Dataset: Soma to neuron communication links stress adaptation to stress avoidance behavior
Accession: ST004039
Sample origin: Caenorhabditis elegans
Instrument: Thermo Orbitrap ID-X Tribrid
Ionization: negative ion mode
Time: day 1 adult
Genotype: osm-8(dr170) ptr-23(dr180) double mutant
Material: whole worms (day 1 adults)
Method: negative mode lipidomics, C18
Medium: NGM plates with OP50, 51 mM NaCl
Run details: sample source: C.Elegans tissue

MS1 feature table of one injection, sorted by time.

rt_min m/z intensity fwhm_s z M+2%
13.98 455.3738 5.0e4 11 - -
13.98 499.3272 4.9e4 61 - -
13.98 457.3168 4.7e4 27 - -
13.98 429.3217 4.5e4 20 - -
13.98 439.3061 4.0e4 23 - -
14.00 790.4049 1.3e5 8 1 -
14.00 701.5296 7.6e4 24 - -
14.00 427.3425 5.3e4 56 - -
14.00 633.3488 4.1e4 14 - -
14.00 603.3020 3.9e4 32 - -
14.03 727.4097 3.5e5 14 1 27
14.05 812.5801 9.1e4 15 1 -
14.05 381.1914 5.2e4 27 - -
14.05 416.2368 4.9e4 81 - -
14.05 476.2579 4.3e4 29 - -
14.08 836.6563 5.3e4 9 - -
14.08 439.3789 4.1e4 24 - -
14.08 301.1548 3.9e4 9 - -
14.11 926.6088 3.3e5 11 1 18
14.11 830.5911 6.6e4 9 - -
14.11 321.1918 4.8e4 171 - -
14.11 896.6370 4.3e4 8 - -
14.11 339.2173 4.0e4 41 - -
14.13 753.6241 9.8e4 11 - -
14.13 847.5804 9.4e4 11 1 -
14.13 314.0098 5.8e4 171 - -
14.13 787.5953 4.7e4 6 - -
14.13 1008.6116 4.4e4 8 - -
14.16 736.5280 2.2e5 9 1 -
14.16 615.5199 1.6e5 9 1 -
14.16 792.5538 5.2e4 6 - -
14.18 738.5447 1.2e5 8 1 -
14.18 784.5854 6.2e4 12 - -
14.18 808.5843 4.4e4 6 - -
14.21 715.5275 6.8e4 6 - -
14.21 297.0975 3.9e4 9 - -
14.23 653.5721 1.7e5 9 1 -
14.23 848.5412 1.5e5 8 1 -
14.26 832.5467 1.8e5 9 - -
14.26 597.4917 1.3e5 6 - -
14.28 915.6406 1.9e5 9 1 -
14.28 309.1342 4.8e4 8 - -
14.28 273.9785 4.1e4 15 - -
14.31 816.6195 2.0e5 9 1 -
14.31 828.5751 9.5e4 14 1 -
14.31 806.5910 8.7e4 9 - -
14.31 836.6121 6.2e4 11 - -
14.31 621.4732 5.4e4 8 - -
14.33 798.5260 1.3e5 9 1 -
14.33 649.5043 8.2e4 12 - -
14.33 409.2955 4.6e4 58 - -
14.33 435.1868 4.6e4 50 - -
14.33 289.9982 3.9e4 21 - -
14.36 940.6242 7.7e4 21 1 -
14.38 774.5644 3.1e5 9 1 -
14.38 685.5622 2.6e5 8 1 -
14.38 894.6215 2.5e5 9 1 -
14.38 675.5330 2.0e5 9 1 43
14.38 761.5928 1.6e5 8 - -
14.38 483.3324 4.4e4 41 - -
14.41 661.5045 2.8e5 15 1 -
14.41 365.2670 9.6e4 29 - -
14.41 795.6350 8.6e4 6 - -
14.41 478.2374 4.4e4 15 - -
14.41 489.3066 3.9e4 21 - -
14.44 896.6374 2.1e5 9 1 -
14.44 493.4624 1.3e5 12 1 -
14.44 764.5590 1.1e5 8 - -
14.44 862.5568 9.5e4 6 - -
14.44 337.2361 6.3e4 35 - -
14.44 513.2702 5.1e4 55 - -
14.44 471.3324 4.4e4 26 - -
14.44 565.2863 4.0e4 14 - -
14.44 439.3061 3.9e4 20 - -
14.46 702.4947 1.8e5 9 1 -
14.46 686.5119 1.7e5 9 - -
14.46 642.5674 1.5e5 6 - -
14.46 806.5313 1.1e5 6 - -
14.46 675.4751 9.4e4 9 - -
14.46 761.5352 8.7e4 8 - -
14.46 952.6245 5.8e4 6 - -
14.49 313.0784 1.3e5 6 - -
14.49 685.5043 1.1e5 9 - -
14.49 589.3588 4.2e4 26 - -
14.49 605.3177 3.9e4 11 - -
14.51 824.5415 3.5e5 9 1 -
14.51 738.5436 1.8e5 14 1 -
14.51 798.5650 1.0e5 8 - -
14.51 794.5319 5.0e4 9 - -
14.51 254.2206 4.1e4 9 - -
14.51 323.1499 3.9e4 23 - -
14.54 754.5382 1.9e5 8 - -
14.54 727.5475 1.7e5 11 - -
14.54 1487.0878 1.1e5 6 - -
14.54 812.5795 1.1e5 9 - -
14.54 501.2702 1.0e5 44 - -
14.54 507.2445 6.5e4 390 - -
14.54 852.6111 6.2e4 6 - -
14.54 325.3110 5.6e4 203 - -
14.54 427.3425 5.2e4 21 - -
14.54 481.4258 4.3e4 9 - -
14.54 371.1343 4.3e4 53 - -
14.56 762.5429 2.0e5 9 1 -
14.56 325.1655 1.3e5 207 - -
14.56 257.2396 5.7e4 101 - -
14.56 281.1029 4.9e4 102 - -
14.56 397.2956 4.8e4 21 - -
14.56 573.2914 4.8e4 108 - -
14.56 258.1426 4.4e4 38 - -
14.56 477.3066 4.2e4 38 - -
14.59 848.6455 2.1e5 8 1 -
14.59 1474.0849 1.3e5 6 1 -
14.59 842.6270 7.9e4 8 - -
14.59 295.1551 5.1e4 11 - -
14.59 301.0927 4.8e4 9 - -
14.59 563.3070 4.5e4 12 - -
14.59 459.1868 4.2e4 58 - -
14.61 623.4888 2.0e5 8 1 -
14.61 1462.0856 1.7e5 6 1 -
14.61 868.5676 1.4e5 6 - -
14.61 947.6669 8.3e4 8 1 -
14.61 441.3218 6.9e4 167 - -
14.61 395.1919 6.6e4 34 - -
14.61 589.2864 5.4e4 11 - -
14.64 884.6373 1.0e5 11 1 -
14.64 795.6349 7.7e4 8 - -
14.64 483.3687 5.2e4 27 - -
14.64 257.2121 4.9e4 46 - -
14.64 573.3278 4.6e4 15 - -
14.64 373.2593 4.5e4 32 - -
14.64 517.2287 4.2e4 35 - -
14.66 772.5852 1.1e5 8 - -
14.66 830.6273 1.1e5 6 - -
14.66 469.3531 4.4e4 34 - -
14.66 543.3171 4.3e4 29 - -
14.66 561.2549 4.2e4 12 - -
14.66 545.3328 4.1e4 29 - -
14.69 340.2934 6.0e4 564 - -
14.69 474.2861 5.0e4 139 - -
14.69 409.3319 4.6e4 15 - -
14.69 551.2705 4.1e4 8 - -
14.69 416.0216 4.0e4 26 - -
14.71 731.5700 1.4e5 6 - -
14.71 463.3767 8.5e4 9 - -
14.71 339.1810 6.5e4 248 - -
14.71 353.3057 6.1e4 73 - -
14.71 405.2490 5.1e4 38 - -
14.71 389.2542 4.5e4 27 - -
14.71 339.3264 4.2e4 17 - -
14.74 780.5539 1.6e5 17 1 -
14.74 834.5784 6.7e4 11 - -
14.74 427.2698 5.4e4 30 - -
14.74 415.2697 5.4e4 34 - -
14.74 453.3583 5.1e4 15 - -
14.74 485.3116 5.0e4 55 - -
14.74 274.1012 4.9e4 84 - -
14.74 559.3487 4.5e4 32 - -
14.74 401.2904 4.4e4 26 - -
14.74 332.1795 4.2e4 20 - -
14.77 844.6057 1.8e5 11 1 -
14.77 543.2807 4.4e4 20 - -
14.77 499.3272 4.2e4 9 - -
14.77 297.0977 4.1e4 24 - -
14.79 861.5964 1.3e5 14 1 -
14.79 1022.6276 6.4e4 11 - -
14.79 397.2592 5.1e4 20 - -
14.79 457.3168 4.6e4 12 - -
14.82 835.5808 5.7e4 9 - -
14.82 896.6370 5.6e4 6 - -
14.82 914.6092 4.7e4 12 - -
14.84 740.5596 1.6e5 9 1 -
14.84 920.6369 5.3e4 11 - -
14.87 572.4319 2.7e5 9 1 -
14.87 637.5045 1.5e5 15 1 -
14.87 640.5519 8.7e4 9 - -
14.87 814.5949 6.1e4 9 - -
14.87 445.2804 4.7e4 34 - -
14.89 704.5231 1.7e5 8 - -
14.89 682.5986 1.5e5 8 - -
14.89 796.5466 9.3e4 11 - -
14.89 800.5800 7.6e4 11 - -
14.89 828.6116 7.3e4 8 - -
14.92 674.5124 1.8e5 9 - -
14.92 323.1499 4.1e4 21 - -
14.94 812.5418 2.4e5 11 1 -
14.94 812.5796 1.6e5 9 - -
14.94 874.5569 1.1e5 8 - -
14.94 838.5569 6.9e4 9 - -
14.94 854.6269 5.4e4 6 - -
14.94 415.3061 4.9e4 34 - -
14.97 820.6059 2.1e5 9 1 -
14.97 870.5831 9.7e4 6 - -
14.99 847.6530 1.9e5 8 1 53
14.99 816.5751 1.7e5 9 1 -
14.99 808.5466 1.6e5 8 - -
14.99 598.5163 1.2e5 8 - -
14.99 476.2578 4.1e4 37 - -
15.02 738.5437 3.1e5 20 1 -
15.02 649.5038 5.4e4 8 - -
15.04 850.5568 1.7e5 8 - -
15.04 612.5567 1.5e5 8 - -
15.04 719.3140 6.3e4 15 - -
15.04 411.2020 5.0e4 34 - -
15.07 784.5852 3.2e5 9 1 -
15.07 672.5781 2.5e5 8 1 -
15.07 804.5309 1.0e5 8 - -
15.07 834.5589 6.7e4 11 - -
15.07 611.4889 6.2e4 8 - -
15.10 713.5932 2.0e5 8 1 -
15.10 748.3854 1.5e5 8 - -
15.10 899.6456 1.0e5 11 1 -
15.10 966.6401 8.4e4 6 - -
15.12 776.5586 7.8e4 6 - -
15.12 782.5310 7.5e4 6 - -
15.12 954.6401 7.1e4 6 - -
15.12 690.4946 5.5e4 8 - -
15.15 843.6919 1.8e5 6 1 -
15.15 851.6753 1.1e5 6 - -
15.17 896.6373 7.9e4 11 - -
15.17 447.1868 6.1e4 201 - -
15.17 774.5648 5.7e4 6 - -
15.20 822.5621 1.1e5 6 - -
15.20 345.1188 4.8e4 20 - -
15.20 337.2360 4.7e4 26 - -
15.22 637.5045 3.0e5 14 1 -
15.22 681.5669 2.8e5 8 - -
15.22 691.5645 2.1e5 6 1 -
15.22 780.5540 2.0e5 8 1 -
15.22 445.2076 1.4e5 819 - -
15.22 677.5307 1.3e5 8 - -
15.22 815.5699 9.2e4 6 - -
15.22 801.6452 8.1e4 6 - -
15.22 605.3176 5.4e4 35 - -
15.22 529.3016 5.3e4 120 - -
15.22 459.1868 4.9e4 18 - -
15.22 563.2706 4.5e4 122 - -
15.22 321.1918 4.3e4 32 - -
15.22 339.2173 4.2e4 17 - -
15.25 742.5387 3.4e5 8 1 -
15.25 491.2859 7.6e4 199 - -
15.25 802.5957 6.2e4 8 - -
15.25 770.5670 5.8e4 18 - -
15.25 545.3326 5.4e4 20 - -
15.25 587.3072 4.0e4 8 - -
15.27 929.6564 2.9e5 12 - -
15.27 764.5588 2.8e5 11 1 -
15.27 814.5957 2.2e5 8 1 -
15.27 838.5568 1.8e5 14 1 -
15.27 311.1863 1.3e5 114 - -
15.27 299.2226 8.1e4 139 - -
15.27 395.3163 5.4e4 64 - -
15.27 357.2643 5.2e4 164 - -
15.27 851.6313 5.2e4 9 - -
15.27 439.3062 4.4e4 24 - -
15.27 415.3061 4.0e4 18 - -
15.30 409.2955 5.7e4 11 - -
15.30 305.1240 5.3e4 41 - -
15.30 577.3228 4.3e4 58 - -
15.30 491.2131 4.3e4 23 - -
15.30 416.2005 4.2e4 26 - -
15.32 820.6065 2.7e5 9 1 -
15.32 833.6113 1.0e5 8 - -
15.32 1488.0992 1.0e5 8 - -
15.32 343.2486 7.2e4 117 - -
15.32 471.2960 5.2e4 69 - -
15.32 455.3010 4.5e4 62 - -
15.32 469.2439 4.4e4 53 - -
15.32 297.0977 3.9e4 12 - -
15.35 930.6596 1.8e5 12 1 -
15.35 854.6264 6.3e4 6 - -
15.35 397.2593 6.0e4 30 - -
15.35 519.3172 5.4e4 35 - -
15.35 515.3222 5.2e4 114 - -
15.35 823.6100 5.0e4 8 - -
15.35 591.3385 4.9e4 101 - -
15.35 416.2367 4.6e4 67 - -
15.37 713.5358 2.5e5 12 - -
15.37 859.6503 1.7e5 6 - -
15.37 908.6374 1.4e5 8 - -
15.37 773.6149 7.0e4 18 - -
15.37 589.3227 5.2e4 76 - -
15.37 411.2021 5.0e4 24 - -
15.37 270.2154 4.9e4 33 - -
15.37 257.2121 4.9e4 27 - -
15.37 483.2597 4.3e4 9 - -
15.37 299.2015 4.2e4 21 - -
15.40 523.5093 3.1e5 8 - -
15.40 887.6815 3.0e5 6 1 -
15.40 817.6433 1.3e5 11 - -
15.40 928.6248 1.2e5 11 1 -
15.40 806.5466 1.2e5 8 - -
15.40 295.1186 5.2e4 43 - -
15.40 323.1498 4.2e4 40 - -
15.42 715.5753 3.3e5 8 1 -
15.42 624.5568 2.0e5 8 - -
15.42 784.5470 1.5e5 6 - -
15.42 254.2205 4.2e4 23 - -
15.45 477.3923 1.2e5 6 - -
15.45 738.5431 1.2e5 6 - -
15.45 899.6960 7.4e4 24 - -
15.45 415.2698 6.7e4 46 - -
15.45 405.2489 5.5e4 8 - -
15.45 577.2864 5.2e4 44 - -
15.45 427.3426 4.6e4 47 - -
15.45 513.3065 4.5e4 34 - -
15.45 445.2803 4.5e4 21 - -
15.48 389.1813 2.9e5 970 - -
15.48 701.5500 1.4e5 6 - -
15.48 1476.0776 1.0e5 6 - -
15.48 789.5397 9.1e4 6 - -
15.48 890.5493 7.5e4 8 - -
15.48 273.1707 7.4e4 209 - -
15.48 563.3072 6.2e4 90 - -
15.48 551.2708 5.2e4 59 - -
15.48 476.2579 5.1e4 24 - -
15.48 294.1790 5.0e4 12 - -
15.48 479.2495 4.8e4 21 - -
15.48 415.1606 4.7e4 69 - -
15.48 389.1449 4.2e4 21 - -
15.48 331.2125 4.1e4 17 - -
15.48 409.3319 4.1e4 17 - -
15.50 830.5903 1.7e5 9 1 -
15.50 505.2651 9.7e4 122 - -
15.50 719.3136 8.1e4 21 - -
15.50 666.4944 5.6e4 9 - -
15.50 349.1864 5.5e4 59 - -
15.50 513.2700 5.4e4 14 - -
15.50 503.2130 4.5e4 18 - -
15.53 865.6359 1.9e5 6 1 -
15.53 838.6170 1.6e5 8 - -
15.53 834.5626 8.6e4 6 - -
15.53 551.3070 4.2e4 26 - -
15.55 944.6639 1.3e5 8 - -
15.55 770.5311 8.5e4 6 - -
15.55 775.6125 7.4e4 6 - -
15.58 755.5784 1.8e5 12 - -
15.60 764.5591 3.0e5 8 1 -
15.60 896.6377 8.8e4 8 1 -
15.60 280.2362 6.7e4 72 - -
15.60 898.6531 6.5e4 8 - -
15.60 842.6294 6.0e4 6 - -
15.60 561.2546 4.1e4 8 - -
15.60 453.2338 4.0e4 23 - -
15.63 729.5879 3.1e5 6 1 -
15.63 954.6401 1.1e5 9 1 -
15.63 818.6273 9.0e4 8 1 -
15.63 337.2360 5.8e4 23 - -
15.63 816.6114 4.8e4 6 - -
15.63 466.3101 4.5e4 20 - -
15.65 766.5753 3.3e5 9 1 -
15.65 772.5863 7.2e4 6 - -
15.65 831.6593 5.7e4 6 - -
15.68 625.5045 3.1e5 12 1 -
15.68 754.5739 3.0e5 17 - -
15.68 675.5200 1.6e5 8 - -
15.68 856.6428 7.8e4 8 - -
15.70 313.0784 1.9e5 11 - -
15.70 800.5800 1.6e5 6 1 -
15.70 716.5102 1.4e5 6 - -
15.70 571.4940 1.0e5 8 - -
15.70 910.6528 7.5e4 6 - -
15.73 802.5958 2.1e5 8 - -
15.76 728.6023 1.5e5 6 - -
15.76 791.5554 1.1e5 8 - -
15.76 819.6586 7.6e4 8 - -
15.76 800.3607 6.5e4 6 - -
15.76 1482.1213 6.1e4 8 - -
15.76 267.1601 4.7e4 32 - -
15.76 680.5826 4.3e4 11 - -
15.78 718.5385 3.4e5 8 1 -
15.78 656.5841 2.4e5 5 1 -
15.78 477.3922 1.7e5 8 - -
15.78 776.5586 9.3e4 6 - -
15.78 838.3058 8.4e4 6 - -
15.78 469.3532 4.8e4 46 - -
15.78 302.1689 4.4e4 14 - -
15.81 1491.1190 2.2e5 6 - -
15.81 419.2283 2.1e5 641 1 -
15.81 630.5231 1.3e5 8 - -
15.81 901.6612 1.1e5 6 - -
15.81 515.2860 9.7e4 30 - -
15.81 778.5751 9.5e4 8 - -
15.81 435.2596 7.4e4 202 - -
15.81 455.2647 6.4e4 135 - -
15.81 300.1532 6.0e4 49 - -
15.81 559.3485 4.9e4 23 - -
15.81 507.3543 4.6e4 14 - -
15.81 577.3228 4.4e4 12 - -
15.81 557.3329 4.4e4 12 - -
15.81 483.3325 4.3e4 12 - -
15.81 443.3013 4.0e4 9 - -
15.81 309.2798 3.9e4 20 - -
15.83 717.5625 1.6e5 9 - -
15.83 435.2232 1.6e5 809 - -
15.83 1445.1147 8.1e4 6 - -
15.83 427.2698 6.9e4 88 - -
15.83 807.5497 6.7e4 8 - -
15.83 515.3223 6.3e4 41 - -
15.83 316.1482 5.9e4 70 - -
15.83 755.5309 5.6e4 6 - -
